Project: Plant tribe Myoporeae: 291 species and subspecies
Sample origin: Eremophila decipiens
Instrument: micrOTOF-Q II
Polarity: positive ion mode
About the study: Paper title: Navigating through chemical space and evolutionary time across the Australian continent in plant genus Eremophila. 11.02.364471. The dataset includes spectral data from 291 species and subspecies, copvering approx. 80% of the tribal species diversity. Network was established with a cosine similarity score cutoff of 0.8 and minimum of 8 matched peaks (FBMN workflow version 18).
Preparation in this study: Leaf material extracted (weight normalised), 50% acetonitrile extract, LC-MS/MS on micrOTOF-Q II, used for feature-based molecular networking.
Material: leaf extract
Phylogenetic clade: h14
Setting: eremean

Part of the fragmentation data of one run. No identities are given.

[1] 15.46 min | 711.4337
abundant: 375.216
less abundant: 263.091 / 301.215 / 333.205 / 357.205 / 358.202 / 376.219 / 393.224 / 394.227
low abundance: 334.211

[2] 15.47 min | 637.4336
abundant: 189.092 / 301.215 / 319.227
less abundant: 302.216 / 320.232
low abundance: 175.073 / 190.096 / 203.104 / 301.304

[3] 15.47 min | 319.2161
abundant: 145.101 / 189.090
less abundant: 117.068 / 131.089 / 146.106 / 171.081 / 175.076 / 190.094 / 203.105
low abundance: 173.094

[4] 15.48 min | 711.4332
abundant: 375.215
less abundant: 263.090 / 333.205 / 357.205 / 376.219 / 393.226
low abundance: 221.078 / 264.095 / 315.198 / 334.212

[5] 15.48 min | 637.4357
abundant: 189.091 / 301.216 / 319.227
less abundant: 190.093 / 203.107 / 302.221 / 320.232

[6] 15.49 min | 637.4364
abundant: 189.092 / 301.215 / 319.225
less abundant: 203.104 / 302.220 / 320.231
low abundance: 190.093

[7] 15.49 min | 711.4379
abundant: 333.206 / 375.216
less abundant: 263.091 / 315.198 / 334.206 / 357.209 / 358.209 / 376.218 / 393.228 / 394.223

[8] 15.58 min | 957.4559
abundant: 313.179 / 314.181 / 331.187
less abundant: 123.117 / 189.057 / 203.071 / 215.067 / 257.113 / 285.148 / 332.198

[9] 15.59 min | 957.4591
abundant: 313.179 / 331.189
less abundant: 123.119 / 189.056 / 203.072 / 207.065 / 215.068 / 285.144 / 314.182 / 332.189

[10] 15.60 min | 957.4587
abundant: 313.179 / 331.191
less abundant: 123.116 / 189.057 / 203.070 / 215.070 / 285.146 / 314.183 / 332.194
low abundance: 257.113

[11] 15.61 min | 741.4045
abundant: 313.182 / 331.188 / 349.208 / 375.221 / 723.407
less abundant: 313.229 / 332.196 / 705.387 / 706.387 / 724.415

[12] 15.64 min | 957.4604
abundant: 313.180 / 331.189
less abundant: 123.117 / 189.053 / 215.073 / 285.146 / 314.182 / 332.191

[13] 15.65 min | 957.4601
abundant: 313.179 / 331.191
less abundant: 123.116 / 189.055 / 203.073 / 215.069 / 285.151 / 314.181 / 332.194
low abundance: 257.115

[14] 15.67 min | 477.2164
abundant: 131.049
less abundant: 95.084 / 103.054 / 109.099 / 132.052 / 203.062 / 207.064 / 311.167 / 312.166 / 329.174

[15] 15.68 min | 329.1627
abundant: 109.103 / 123.116 / 145.066 / 159.082 / 177.053 / 189.053 / 201.054 / 203.069 / 215.069 / 257.116

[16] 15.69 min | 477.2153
abundant: 131.049
less abundant: 103.055 / 109.102 / 132.054 / 189.056 / 207.066 / 311.161 / 312.166 / 329.172

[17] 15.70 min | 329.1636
abundant: 69.070 / 109.102 / 123.116 / 145.064 / 159.082 / 189.056 / 201.053 / 203.068 / 215.070 / 255.101

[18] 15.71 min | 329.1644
abundant: 95.085 / 109.100 / 123.117 / 145.064 / 189.055 / 201.057 / 203.070 / 215.072 / 255.103 / 311.166

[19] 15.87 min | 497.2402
abundant: 163.038
less abundant: 164.046 / 184.071 / 205.083

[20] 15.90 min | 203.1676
abundant: 81.070 / 91.054 / 95.085 / 105.070 / 119.084 / 133.101 / 147.118
less abundant: 67.052 / 79.053 / 93.072

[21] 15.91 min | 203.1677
abundant: 81.069 / 91.054 / 95.086 / 105.069 / 119.085 / 133.102 / 147.117
less abundant: 93.070 / 107.087 / 109.102

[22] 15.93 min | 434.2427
abundant: 269.190 / 297.186 / 315.196 / 339.191
less abundant: 125.098 / 213.122 / 217.117 / 247.139 / 270.192 / 311.207

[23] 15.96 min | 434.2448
abundant: 269.190
less abundant: 97.099 / 173.098 / 175.112 / 270.193 / 279.181 / 297.180 / 311.202 / 315.200 / 339.198

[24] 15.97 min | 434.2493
abundant: 269.188 / 270.189 / 297.187
less abundant: 161.105 / 241.119 / 298.188 / 311.204 / 315.203 / 339.187 / 340.206

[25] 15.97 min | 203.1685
abundant: 81.069 / 91.054 / 95.085 / 105.070 / 119.085 / 133.101 / 147.117
less abundant: 67.054 / 79.053 / 93.070

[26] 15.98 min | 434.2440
abundant: 269.190 / 270.189 / 297.187
less abundant: 173.093 / 217.126 / 298.197 / 311.197 / 315.197 / 339.185 / 340.204

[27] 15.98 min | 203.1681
abundant: 81.070 / 91.055 / 95.085 / 105.069 / 119.086 / 133.101 / 147.117
less abundant: 93.069 / 109.100 / 161.133

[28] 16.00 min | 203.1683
abundant: 91.054 / 93.070 / 95.085 / 105.069 / 119.085 / 133.100 / 147.116
less abundant: 79.053 / 81.069 / 107.084

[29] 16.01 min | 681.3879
abundant: 681.397
less abundant: 181.061 / 203.070 / 221.073 / 273.172 / 313.205 / 314.186 / 331.194 / 333.202
low abundance: 334.208

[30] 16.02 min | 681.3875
abundant: 333.204 / 681.395
less abundant: 221.080 / 245.142 / 313.185 / 331.193 / 332.193 / 334.211
low abundance: 204.117 / 609.332

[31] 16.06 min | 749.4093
abundant: 191.070 / 315.195
less abundant: 189.055 / 192.073 / 203.071 / 205.085 / 259.133 / 297.182 / 316.199 / 357.206

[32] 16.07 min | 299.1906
abundant: 189.130 / 190.127 / 201.129
less abundant: 109.101 / 143.086 / 145.100 / 147.078 / 159.076 / 173.095 / 243.140

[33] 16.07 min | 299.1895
abundant: 189.127
less abundant: 117.067 / 143.083 / 145.102 / 147.081 / 159.079 / 173.096 / 175.104 / 190.131 / 201.128

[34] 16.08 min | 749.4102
abundant: 191.070 / 315.194
less abundant: 177.053 / 189.052 / 203.070 / 205.085 / 259.130 / 297.182 / 316.199 / 357.209

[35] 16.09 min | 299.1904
abundant: 189.127 / 201.129
less abundant: 117.068 / 143.083 / 145.102 / 147.081 / 159.082 / 161.096 / 175.113 / 190.130

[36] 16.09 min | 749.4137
abundant: 191.069 / 315.194
less abundant: 177.053 / 189.056 / 205.089 / 245.119 / 259.138 / 297.181 / 316.200 / 357.203

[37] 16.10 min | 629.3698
abundant: 187.111 / 297.184 / 315.194
less abundant: 298.189 / 316.196

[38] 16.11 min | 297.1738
abundant: 117.071 / 129.070 / 143.087 / 145.065 / 145.101 / 159.117 / 187.114 / 189.127
less abundant: 131.087 / 173.097

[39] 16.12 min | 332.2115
abundant: 171.114 / 187.112
less abundant: 143.089 / 145.101 / 159.081 / 159.114 / 172.120 / 173.097 / 188.116 / 199.116

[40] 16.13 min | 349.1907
abundant: 189.054 / 201.054 / 203.070 / 207.066 / 221.082
less abundant: 69.070 / 217.087 / 229.082 / 313.182 / 331.195

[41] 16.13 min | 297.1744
abundant: 117.070 / 129.068 / 131.085 / 143.083 / 145.065 / 145.102 / 159.116 / 171.118 / 173.093 / 189.128

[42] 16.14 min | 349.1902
abundant: 189.054 / 203.070 / 207.065 / 221.080
less abundant: 69.069 / 201.055 / 204.075 / 222.080 / 257.114 / 313.179

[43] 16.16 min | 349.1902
abundant: 189.055 / 203.070 / 207.063 / 221.081
less abundant: 69.069 / 201.055 / 217.085 / 229.087 / 235.097 / 313.178

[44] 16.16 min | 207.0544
abundant: 105.069 / 133.064 / 161.058 / 189.053
less abundant: 79.054 / 93.070 / 103.054 / 115.051 / 143.050 / 190.058

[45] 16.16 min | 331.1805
abundant: 187.111 / 189.051
less abundant: 145.063 / 159.080 / 171.117 / 173.101 / 199.112 / 201.051 / 203.068 / 313.182

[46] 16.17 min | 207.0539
abundant: 105.071 / 133.063 / 161.060 / 189.055
less abundant: 79.058 / 93.068 / 103.051 / 115.054 / 143.048 / 190.056

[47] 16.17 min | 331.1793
abundant: 187.111 / 189.056 / 203.072
less abundant: 171.117 / 173.091 / 187.053 / 191.072 / 199.110 / 201.058 / 229.085

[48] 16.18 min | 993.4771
abundant: 207.064 / 349.201
less abundant: 331.187 / 350.201

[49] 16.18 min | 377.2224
abundant: 205.085
less abundant: 161.095 / 189.129 / 201.126 / 206.091 / 219.100 / 229.154 / 243.171 / 257.193 / 299.202

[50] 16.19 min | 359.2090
abundant: 161.096 / 205.084
less abundant: 173.098 / 187.076 / 191.065 / 201.128 / 206.086 / 215.145 / 229.157 / 243.203

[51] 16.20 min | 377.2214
abundant: 205.086
less abundant: 191.074 / 201.125 / 206.090 / 215.146 / 219.101 / 229.156 / 243.175 / 257.191 / 299.202

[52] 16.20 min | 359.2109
abundant: 161.096 / 205.086
less abundant: 147.076 / 159.079 / 187.078 / 187.105 / 191.070 / 201.133 / 206.087 / 243.169

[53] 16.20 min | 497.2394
abundant: 207.064 / 331.188 / 349.203
less abundant: 104.106 / 184.073 / 189.055 / 208.071 / 221.082 / 313.175 / 332.191

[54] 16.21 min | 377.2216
abundant: 205.085 / 299.201
less abundant: 161.095 / 191.069 / 201.126 / 206.090 / 215.138 / 229.156 / 243.173 / 257.189

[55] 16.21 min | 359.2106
abundant: 161.094 / 187.073 / 191.068 / 205.087
less abundant: 159.077 / 173.096 / 187.105 / 201.125 / 206.085 / 215.135

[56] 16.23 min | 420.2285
abundant: 219.102 / 233.117 / 261.111 / 275.126
less abundant: 205.086 / 231.098 / 234.121 / 245.116 / 276.142 / 315.189

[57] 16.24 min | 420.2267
abundant: 219.102 / 233.115 / 245.117 / 261.109 / 275.128 / 283.202
less abundant: 234.118 / 243.099 / 262.118 / 315.195

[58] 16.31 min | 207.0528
abundant: 105.069 / 133.065 / 161.061 / 189.055
less abundant: 77.039 / 93.069 / 95.084 / 109.101 / 115.056 / 143.051

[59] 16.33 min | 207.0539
abundant: 105.071 / 133.064 / 161.059 / 189.055
less abundant: 79.054 / 95.085 / 107.086 / 109.101 / 115.053 / 190.060

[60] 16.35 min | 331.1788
abundant: 69.070 / 189.056 / 190.052 / 201.056 / 203.072 / 207.066 / 221.080 / 229.087 / 247.094 / 313.177

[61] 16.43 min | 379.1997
abundant: 203.070 / 221.080 / 235.095 / 301.176 / 329.176
less abundant: 189.053 / 195.069 / 222.082 / 236.101 / 331.199

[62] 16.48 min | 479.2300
abundant: 191.070 / 205.087
less abundant: 147.077 / 192.074 / 203.066 / 206.087 / 217.080 / 231.101 / 245.117 / 259.131

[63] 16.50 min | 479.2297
abundant: 191.073 / 205.088
less abundant: 69.074 / 147.046 / 189.064 / 203.070 / 231.106 / 245.119 / 259.129 / 315.196

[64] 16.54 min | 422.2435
abundant: 219.101 / 247.100 / 261.110 / 317.211 / 327.195
less abundant: 205.085 / 229.083 / 262.115 / 285.197 / 318.216

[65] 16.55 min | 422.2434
abundant: 219.100 / 247.097 / 261.111 / 317.209 / 327.195
less abundant: 205.088 / 262.114 / 285.180 / 328.199 / 359.227

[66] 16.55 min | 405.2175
abundant: 219.101
less abundant: 161.094 / 187.075 / 203.065 / 205.087 / 220.104 / 259.201 / 261.110 / 285.182 / 317.211

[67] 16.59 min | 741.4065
abundant: 331.188 / 349.201 / 375.215
less abundant: 263.089 / 313.183 / 332.195 / 333.201 / 350.211 / 357.202 / 723.414

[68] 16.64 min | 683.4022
abundant: 331.190 / 349.195
less abundant: 275.125 / 313.176 / 315.193 / 317.196 / 329.180 / 332.194 / 335.225 / 350.201

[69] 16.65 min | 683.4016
abundant: 331.193 / 349.202
less abundant: 203.070 / 275.128 / 313.179 / 315.197 / 332.188 / 333.203 / 349.248 / 350.203

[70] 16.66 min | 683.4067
abundant: 331.192 / 349.204
less abundant: 275.126 / 313.181 / 315.267 / 317.213 / 332.194 / 333.203 / 334.203 / 350.210

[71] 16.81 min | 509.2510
abundant: 163.039 / 177.053 / 191.069 / 205.087
less abundant: 191.141 / 192.077 / 203.070 / 231.091 / 245.115 / 259.130

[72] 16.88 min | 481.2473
abundant: 147.044
less abundant: 148.048 / 205.087

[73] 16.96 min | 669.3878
abundant: 521.253 / 522.271 / 633.375
less abundant: 331.187 / 481.224 / 481.288 / 503.243 / 523.258 / 634.380 / 651.383

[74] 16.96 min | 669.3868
abundant: 521.251 / 522.265 / 633.371
less abundant: 331.199 / 481.220 / 503.236 / 523.261 / 634.378 / 651.392 / 652.378

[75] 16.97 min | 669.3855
abundant: 521.251 / 522.261 / 633.382 / 634.372
less abundant: 331.193 / 481.213 / 503.247 / 523.265 / 651.387 / 652.402

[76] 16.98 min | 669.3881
abundant: 521.252 / 522.254 / 633.381 / 634.380
less abundant: 331.185 / 481.219 / 503.245 / 523.272 / 651.392 / 652.404

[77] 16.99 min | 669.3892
abundant: 521.253 / 633.383
less abundant: 391.124 / 481.223 / 503.237 / 522.262 / 523.272 / 634.380 / 635.380 / 651.378

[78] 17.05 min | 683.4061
abundant: 331.187 / 349.202
less abundant: 313.173 / 317.212 / 332.196 / 333.201 / 350.200 / 521.243 / 521.412 / 559.324

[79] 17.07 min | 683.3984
abundant: 331.191 / 349.203
less abundant: 205.086 / 313.182 / 314.193 / 317.214 / 332.192 / 335.254 / 350.202 / 633.379

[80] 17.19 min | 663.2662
abundant: 645.265 / 645.379 / 646.283
less abundant: 475.654 / 515.114 / 627.248 / 628.241 / 646.385 / 647.284

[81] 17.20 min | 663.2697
abundant: 645.260 / 646.289
less abundant: 312.153 / 313.175 / 331.187 / 515.151 / 627.234 / 627.366 / 628.266 / 633.139

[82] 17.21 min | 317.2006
abundant: 133.067 / 147.081 / 161.095 / 187.076 / 191.072 / 205.086 / 219.101
less abundant: 173.059 / 177.056 / 206.086

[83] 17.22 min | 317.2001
abundant: 147.079 / 161.097 / 187.077 / 191.070 / 205.086
less abundant: 133.066 / 173.058 / 177.053 / 206.087 / 219.100

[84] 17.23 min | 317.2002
abundant: 147.084 / 161.095 / 187.074 / 191.072 / 205.085
less abundant: 133.067 / 177.055 / 192.074 / 206.088 / 219.101

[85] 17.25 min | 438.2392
abundant: 221.082 / 235.097 / 277.109 / 301.177 / 319.188 / 333.202 / 343.188 / 344.195 / 403.207
less abundant: 263.087

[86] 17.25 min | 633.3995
abundant: 205.085 / 317.209
less abundant: 191.077 / 206.086 / 215.180 / 219.101 / 271.203 / 299.197 / 300.198 / 318.208

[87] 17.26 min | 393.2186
abundant: 203.071 / 205.087 / 221.080 / 315.194 / 376.263
less abundant: 207.063 / 208.063 / 333.207 / 375.211 / 377.256

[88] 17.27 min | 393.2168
abundant: 203.071 / 221.080 / 315.197 / 333.205 / 376.254
less abundant: 207.062 / 222.084 / 235.097 / 259.132 / 375.216

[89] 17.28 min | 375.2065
abundant: 203.071 / 221.081
less abundant: 163.038 / 189.057 / 204.077 / 205.083 / 217.084 / 222.079 / 231.109 / 315.196

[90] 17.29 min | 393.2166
abundant: 203.069 / 221.081 / 315.195
less abundant: 207.066 / 222.085 / 259.135 / 316.199 / 333.205 / 375.217 / 376.254

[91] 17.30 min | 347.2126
abundant: 203.105
less abundant: 143.081 / 159.117 / 171.078 / 189.089 / 204.109 / 217.119 / 218.125
low abundance: 143.106 / 269.233

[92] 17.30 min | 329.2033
abundant: 171.080 / 203.106 / 204.109
less abundant: 81.069 / 137.132 / 145.096 / 159.113 / 177.056 / 189.091 / 217.122

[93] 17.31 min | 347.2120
abundant: 189.089 / 203.106
less abundant: 131.090 / 159.118 / 171.081 / 189.136 / 190.100 / 199.110 / 204.111 / 217.121

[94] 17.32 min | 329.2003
abundant: 159.115 / 171.081 / 189.091 / 203.106
less abundant: 81.070 / 117.068 / 131.087 / 172.082 / 204.109 / 217.126

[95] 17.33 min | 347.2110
abundant: 203.108
less abundant: 171.080 / 189.091 / 204.109 / 217.123 / 301.219
low abundance: 159.116

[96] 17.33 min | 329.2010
abundant: 159.119 / 171.082 / 189.092 / 203.108
less abundant: 81.069 / 117.068 / 131.084 / 143.086 / 144.094 / 199.112

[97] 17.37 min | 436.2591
abundant: 205.085 / 247.094 / 299.201 / 341.211
less abundant: 161.095 / 229.086 / 243.183 / 317.216 / 342.213 / 401.237

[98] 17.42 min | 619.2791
abundant: 489.148 / 601.282

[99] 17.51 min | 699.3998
abundant: 331.190 / 349.199
less abundant: 269.195 / 275.127 / 313.173 / 332.189 / 333.205 / 333.272 / 349.294 / 350.199

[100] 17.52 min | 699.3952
abundant: 331.189 / 349.201
less abundant: 257.111 / 275.127 / 313.177 / 332.194 / 333.217 / 334.217 / 350.200 / 351.217
